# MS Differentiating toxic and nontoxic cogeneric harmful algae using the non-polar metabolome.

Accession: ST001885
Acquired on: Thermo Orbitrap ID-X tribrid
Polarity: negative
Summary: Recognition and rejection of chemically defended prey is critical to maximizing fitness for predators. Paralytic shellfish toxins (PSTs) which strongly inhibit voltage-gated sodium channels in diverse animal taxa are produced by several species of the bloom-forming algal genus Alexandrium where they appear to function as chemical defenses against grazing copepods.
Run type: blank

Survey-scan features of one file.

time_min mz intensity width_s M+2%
2.15 593.006 5.2e4 7 -
2.15 481.013 5.1e4 5 -
2.15 735.046 5.1e4 10 -
2.15 461.023 4.9e4 9 -
2.15 307.002 4.8e4 22 -
2.15 681.016 4.7e4 12 -
2.15 627.027 4.6e4 6 -
2.15 471.009 4.6e4 26 -
2.15 353.024 4.4e4 6 -
2.15 389.005 4.4e4 18 -
2.15 789.056 4.3e4 11 -
2.16 351.008 8.3e4 7 -
2.16 401.005 8.1e4 53 -
2.16 170.987 6.2e4 41 -
2.16 286.996 6.2e4 19 -
2.16 651.026 5.5e4 62 -
2.16 417.087 4.5e4 10 -
2.16 561.016 4.4e4 11 -
2.17 743.033 5.8e4 45 -
2.17 611.033 5.5e4 23 -
2.17 527.016 4.6e4 26 -
2.17 419.085 4.3e4 3 -
2.18 994.938 1.0e5 8 -
2.18 671.267 8.9e4 3 -
2.18 397.010 7.7e4 20 -
2.18 549.018 6.5e4 8 -
2.18 649.010 5.9e4 6 -
2.18 761.024 5.4e4 4 -
2.18 315.007 5.3e4 45 -
2.18 605.004 4.9e4 54 -
2.18 427.001 4.2e4 7 -
2.19 657.138 1.1e5 2 -
2.19 564.344 9.3e4 3 -
2.19 271.228 8.8e4 4 -
2.19 415.021 8.0e4 22 -
2.19 988.963 7.3e4 2 -
2.19 356.998 6.6e4 5 -
2.19 395.263 6.5e4 4 -
2.19 262.995 6.3e4 7 -
2.19 443.296 5.9e4 3 -
2.19 248.996 5.8e4 49 -
2.19 301.011 4.2e4 6 -
2.19 235.000 4.1e4 4 -
2.19 534.152 1.1e5 3 -
2.19 557.288 8.8e4 3 -
2.19 527.317 8.4e4 3 -
2.19 326.988 7.3e4 19 -
2.19 303.007 6.7e4 42 -
2.19 333.018 6.2e4 18 -
2.19 529.031 5.9e4 22 -
2.19 336.993 5.9e4 14 -
2.19 339.007 5.8e4 5 -
2.19 405.222 5.8e4 2 -
2.19 382.994 5.6e4 43 -
2.19 663.026 5.5e4 23 -
2.19 697.011 5.3e4 18 -
2.19 238.995 5.2e4 31 -
2.19 465.055 5.2e4 9 -
2.19 432.992 5.0e4 51 -
2.19 289.008 4.8e4 6 -
2.19 341.145 4.7e4 6 -
2.19 399.009 4.6e4 9 -
2.19 449.006 4.5e4 16 -
2.19 387.009 4.5e4 11 -
2.19 617.024 4.4e4 3 -
2.19 423.348 4.3e4 9 -
2.19 725.043 4.2e4 4 -
2.19 709.011 4.2e4 3 -
2.19 627.044 4.0e4 5 -
2.20 521.084 1.1e5 2 -
2.20 439.274 1.0e5 4 -
2.20 650.479 6.8e4 4 -
2.20 523.002 6.6e4 16 -
2.20 481.327 6.5e4 4 -
2.20 319.002 5.6e4 3 -
2.20 334.994 4.9e4 27 -
2.20 595.038 4.9e4 9 -
2.20 659.034 4.4e4 8 -
2.20 659.051 4.3e4 7 -
2.20 639.028 4.2e4 4 -
2.20 823.021 4.1e4 6 -
2.21 273.017 1.1e5 19 -
2.21 487.307 7.9e4 2 -
2.21 415.001 7.1e4 22 -
2.21 868.945 6.0e4 9 -
2.21 647.051 5.6e4 43 -
2.21 701.023 5.3e4 46 -
2.21 226.979 4.7e4 10 -
2.21 377.004 4.6e4 17 -
2.21 775.039 4.5e4 15 -
2.21 755.033 4.5e4 13 -
2.21 759.045 4.4e4 22 -
2.21 793.030 4.4e4 21 -
2.21 575.052 4.2e4 4 -
2.21 1165.989 4.1e4 2 -
2.22 300.992 9.4e4 41 -
2.22 483.312 9.1e4 3 -
2.22 425.270 8.1e4 4 -
2.22 439.279 5.7e4 2 -
2.22 383.259 5.0e4 2 -
2.22 908.943 4.5e4 6 -
2.22 783.027 4.4e4 9 -
2.22 695.032 4.4e4 3 -
2.23 365.236 1.1e5 3 -
2.23 320.998 7.9e4 27 -
2.23 483.300 6.9e4 3 -
2.23 447.008 6.6e4 33 -
2.23 629.023 6.1e4 37 -
2.23 976.931 5.7e4 6 -
2.23 501.000 5.6e4 23 -
2.23 331.002 5.1e4 4 -
2.23 232.985 5.0e4 26 -
2.23 236.979 5.0e4 53 -
2.23 592.437 4.3e4 3 -
2.24 467.375 9.6e4 7 -
2.24 223.029 8.9e4 3 -
2.24 1044.935 7.8e4 3 -
2.24 513.036 5.9e4 83 -
2.24 577.031 5.5e4 8 -
2.24 542.278 5.0e4 3 -
2.24 676.847 4.5e4 2 -
2.24 889.085 4.5e4 5 -
2.24 785.043 4.1e4 11 -
2.24 678.845 4.1e4 3 -
2.25 313.079 8.4e4 8 -
2.25 607.136 6.9e4 2 -
2.25 426.273 6.2e4 4 -
2.25 348.992 6.0e4 42 -
2.25 693.134 5.7e4 2 -
2.25 529.011 5.4e4 10 -
2.25 271.002 5.4e4 17 -
2.25 298.996 5.2e4 14 -
2.25 525.281 4.4e4 3 -
2.25 301.011 4.2e4 3 -
2.25 739.021 4.0e4 12 -
2.26 434.305 1.0e5 4 -
2.26 593.042 5.5e4 23 -
2.26 368.223 5.3e4 3 -
2.27 548.283 9.9e4 3 -
2.27 435.007 8.9e4 50 -
2.27 478.391 8.4e4 3 -
2.27 537.285 8.2e4 3 -
2.27 424.276 7.0e4 3 -
2.27 339.007 6.1e4 4 -
2.27 567.007 5.6e4 26 -
2.27 502.292 5.4e4 3 -
2.27 374.989 5.2e4 3 -
2.27 395.015 4.8e4 4 -
2.27 205.009 4.2e4 4 -
2.27 459.027 4.2e4 4 -
2.28 227.129 1.1e5 4 -
2.29 357.264 1.1e5 4 -
2.29 663.299 6.6e4 3 -
2.29 307.000 4.6e4 49 -
2.29 202.994 4.5e4 12 -
2.29 265.011 4.2e4 9 -
2.29 379.020 4.2e4 9 -
2.30 643.330 1.1e5 3 -
2.30 194.989 9.9e4 43 -
2.30 299.027 7.4e4 6 -
2.30 697.048 7.2e4 27 -
2.30 233.005 6.5e4 29 -
2.30 318.982 6.2e4 50 -
2.30 336.992 6.2e4 3 -
2.30 503.317 5.9e4 5 -
2.30 224.996 5.8e4 34 -
2.30 409.263 5.5e4 3 -
2.30 471.381 5.4e4 3 -
2.30 433.048 5.3e4 24 -
2.30 490.995 5.3e4 34 -
2.30 230.989 4.7e4 7 -
2.30 394.995 4.4e4 12 -
2.30 292.984 4.2e4 7 -
2.30 354.999 4.1e4 11 -
2.31 271.228 1.1e5 7 -
2.31 356.129 1.0e5 3 -
2.31 305.023 9.6e4 6 -
2.31 358.994 9.4e4 19 -
2.31 549.323 8.5e4 3 -
2.31 298.996 6.0e4 3 -
2.31 613.029 5.8e4 11 -
2.31 641.023 4.7e4 8 -
2.31 645.035 4.6e4 8 -
2.31 256.986 4.4e4 7 -
2.31 354.983 4.4e4 12 -
2.31 381.017 4.3e4 10 -
2.31 339.007 4.2e4 4 -
2.32 539.300 1.1e5 2 -
2.32 351.008 8.7e4 9 -
2.32 561.273 8.3e4 3 -
2.32 565.047 7.2e4 23 -
2.32 319.002 6.9e4 8 -
2.32 593.082 6.3e4 3 -
2.32 376.985 6.0e4 15 -
2.32 322.993 5.9e4 29 -
2.32 597.054 5.3e4 7 -
2.32 918.941 5.0e4 3 -
2.32 313.011 4.8e4 4 -
2.32 779.052 4.8e4 16 -
2.32 280.986 4.7e4 25 -
2.32 427.021 4.7e4 6 -
2.32 317.003 4.5e4 29 -
2.32 605.042 4.4e4 4 -
2.32 329.003 4.3e4 9 -
2.32 623.033 4.2e4 12 -
2.32 421.011 4.1e4 9 -
2.32 331.002 4.1e4 6 -
2.32 713.023 4.1e4 7 -
2.32 399.009 4.0e4 4 -
2.32 703.331 8.8e4 3 -
2.32 483.045 7.0e4 21 -
2.32 437.258 6.3e4 6 -
2.32 659.014 6.2e4 17 -
2.32 1094.932 5.6e4 3 -
2.32 625.049 5.4e4 27 -
2.32 348.992 4.9e4 5 -
2.32 527.036 4.8e4 11 -
2.32 245.003 4.7e4 18 -
2.32 679.057 4.0e4 11 -
2.33 567.088 8.7e4 5 -
2.33 949.624 7.5e4 3 -
2.33 439.284 7.1e4 2 -
2.33 264.991 5.3e4 24 -
2.33 543.047 5.2e4 20 -
2.34 381.121 1.1e5 3 -
2.34 294.951 8.1e4 5 -
2.34 428.187 7.0e4 2 -
2.34 905.598 6.8e4 4 -
2.34 449.364 5.3e4 7 -
2.34 360.194 5.2e4 2 -
2.34 437.364 4.8e4 8 -
2.34 453.290 4.6e4 4 -
2.34 993.650 4.3e4 3 -
2.34 367.019 4.3e4 29 -
2.34 174.828 4.1e4 6 -
2.35 731.157 1.1e5 3 -
2.35 752.510 1.1e5 8 -
2.35 428.270 1.1e5 11 -
2.35 409.273 8.6e4 3 -
2.35 849.498 8.2e4 5 -
2.35 369.035 7.6e4 11 -
2.35 861.571 7.4e4 4 -
2.35 474.193 5.8e4 4 -
2.35 174.829 5.6e4 3 -
2.35 262.995 4.3e4 11 -
2.35 374.989 4.2e4 4 -
2.35 1088.957 4.1e4 4 -
2.35 405.289 4.1e4 2 -
2.36 347.283 1.1e5 3 -
2.36 817.545 9.7e4 6 -
2.36 455.317 9.2e4 3 -
2.36 979.847 9.2e4 3 -
2.36 525.417 7.1e4 5 -
2.36 547.059 6.1e4 13 -
2.36 431.016 4.9e4 3 -
2.36 479.014 4.9e4 14 -
2.36 294.982 4.6e4 14 -
2.36 730.495 4.5e4 4 -
2.36 725.042 4.5e4 8 -
2.36 296.997 4.4e4 4 -
2.36 165.979 4.1e4 3 -
2.37 351.007 8.7e4 2 -
2.37 411.348 5.8e4 5 -
2.37 420.992 5.2e4 10 -
2.37 741.569 5.1e4 3 -
2.37 627.028 4.6e4 11 -
2.37 729.431 4.5e4 4 -
2.38 391.252 1.0e5 3 -
2.38 383.353 9.5e4 6 -
2.38 299.259 9.5e4 6 -
2.38 773.519 8.4e4 4 -
2.38 439.265 7.5e4 7 -
2.38 466.399 5.6e4 5 -
2.38 507.407 4.6e4 6 -
2.38 423.294 4.3e4 3 -
2.38 583.457 4.2e4 4 -
2.38 673.030 4.2e4 4 -
2.39 297.244 9.6e4 4 -
2.39 455.386 7.9e4 9 -
2.39 551.433 7.3e4 5 -
2.39 353.306 6.3e4 4 -
2.39 447.373 5.2e4 5 -
2.39 431.331 4.7e4 4 -
2.39 402.885 4.4e4 4 -
2.39 581.442 4.2e4 7 -
2.39 470.989 4.2e4 4 -
2.39 466.339 4.1e4 4 -
2.40 939.483 1.1e5 4 -
2.40 325.184 1.1e5 5 -
2.40 465.396 9.5e4 9 -
2.40 729.492 9.3e4 6 -
2.40 463.380 7.9e4 4 -
2.40 481.391 7.2e4 10 -
2.40 553.449 6.5e4 4 -
2.40 483.328 6.3e4 3 -
2.40 255.233 5.5e4 3 -
2.40 242.944 5.2e4 6 -
2.40 537.454 4.4e4 7 -
2.40 467.375 4.3e4 3 -
2.40 514.894 4.3e4 6 -
2.40 595.458 4.1e4 3 -
2.40 898.928 4.0e4 2 -
2.40 395.317 4.0e4 3 -
2.41 479.411 1.1e5 9 -
2.41 226.966 1.0e5 7 -
2.41 777.483 8.8e4 7 -
2.41 473.328 8.2e4 4 -
2.41 996.814 7.6e4 3 -
2.41 523.438 7.3e4 5 -
2.41 870.499 7.2e4 3 -
2.41 641.364 6.9e4 5 -
2.41 542.747 6.0e4 5 -
2.41 593.478 5.3e4 8 -
2.41 441.395 5.1e4 4 -
2.41 595.358 4.5e4 3 -
2.41 427.307 4.3e4 2 -
2.42 802.511 1.0e5 6 -
2.42 495.406 9.2e4 7 -
2.42 311.169 7.5e4 4 -
2.42 527.339 7.5e4 2 -
2.42 310.931 4.1e4 7 -
2.43 285.244 1.1e5 3 -
2.43 535.438 1.1e5 6 -
2.43 665.355 1.0e5 5 -
2.43 433.333 9.6e4 2 -
2.43 621.395 8.5e4 3 -
2.43 682.434 5.7e4 4 -
2.43 336.942 5.5e4 8 -
2.43 242.176 5.0e4 6 -
2.43 687.337 4.5e4 3 -
2.43 940.486 4.4e4 3 -
2.43 575.015 4.0e4 4 -
2.44 543.349 1.1e5 4 -
2.44 567.462 6.4e4 6 -
2.44 294.179 6.4e4 4 -
2.44 178.865 5.8e4 11 -
2.44 497.422 4.3e4 3 -
2.44 441.370 1.1e5 4 -
2.44 478.074 1.1e5 3 -
2.44 471.333 9.9e4 6 -
2.44 727.437 8.0e4 4 -
2.44 687.539 7.5e4 9 -
2.44 395.280 7.3e4 3 -
2.44 239.060 6.5e4 8 -
2.44 431.341 6.0e4 4 -
2.44 535.002 5.3e4 18 -
2.44 368.325 4.9e4 3 -
2.44 661.067 4.4e4 7 -
2.44 755.034 4.3e4 7 -
2.44 379.000 4.2e4 5 -
2.44 577.031 4.0e4 12 -
2.45 1063.929 1.0e5 9 -
2.45 805.395 8.9e4 6 -
2.45 947.417 8.8e4 3 -
2.45 806.397 8.6e4 2 -
2.45 427.288 8.4e4 3 -
2.45 180.862 8.4e4 4 -
2.45 577.332 7.8e4 7 -
2.45 514.305 7.1e4 7 -
2.45 615.044 6.9e4 60 -
2.45 373.045 6.3e4 3 -
2.45 314.078 6.2e4 3 -
2.45 507.443 5.9e4 4 -
2.45 481.013 5.8e4 16 -
2.45 577.011 5.7e4 19 -
2.45 711.027 5.6e4 16 -
2.45 778.486 5.3e4 4 -
2.45 549.454 5.2e4 7 -
2.45 339.007 5.0e4 8 -
2.45 165.041 5.0e4 4 -
2.45 745.030 4.7e4 6 -
2.45 223.029 4.2e4 6 -
2.45 807.046 4.1e4 7 -
2.46 174.829 7.3e4 4 -
2.46 172.832 7.2e4 3 -
2.46 404.929 6.0e4 9 -
2.46 653.427 5.4e4 3 -
2.46 376.985 5.4e4 12 -
2.46 301.011 5.2e4 21 -
2.46 697.011 4.3e4 14 -
2.46 455.317 4.2e4 3 -
2.47 469.030 1.1e5 18 -
2.47 419.296 9.4e4 3 -
2.47 294.950 7.9e4 9 -
2.47 919.331 7.9e4 3 -
2.47 438.268 6.5e4 3 -
2.47 599.013 5.9e4 36 -
2.47 348.992 5.2e4 12 -
2.47 298.996 5.2e4 8 -
2.47 389.283 4.8e4 2 -
2.47 174.827 4.5e4 3 -
2.47 595.038 4.4e4 9 -
2.47 679.057 4.2e4 11 -
2.47 471.009 4.1e4 4 -
2.48 486.193 1.1e5 4 -
2.48 236.996 7.0e4 18 -
2.48 503.322 5.1e4 4 -
2.48 779.052 4.5e4 16 -
2.48 691.021 4.5e4 39 -
2.48 399.006 4.4e4 19 -
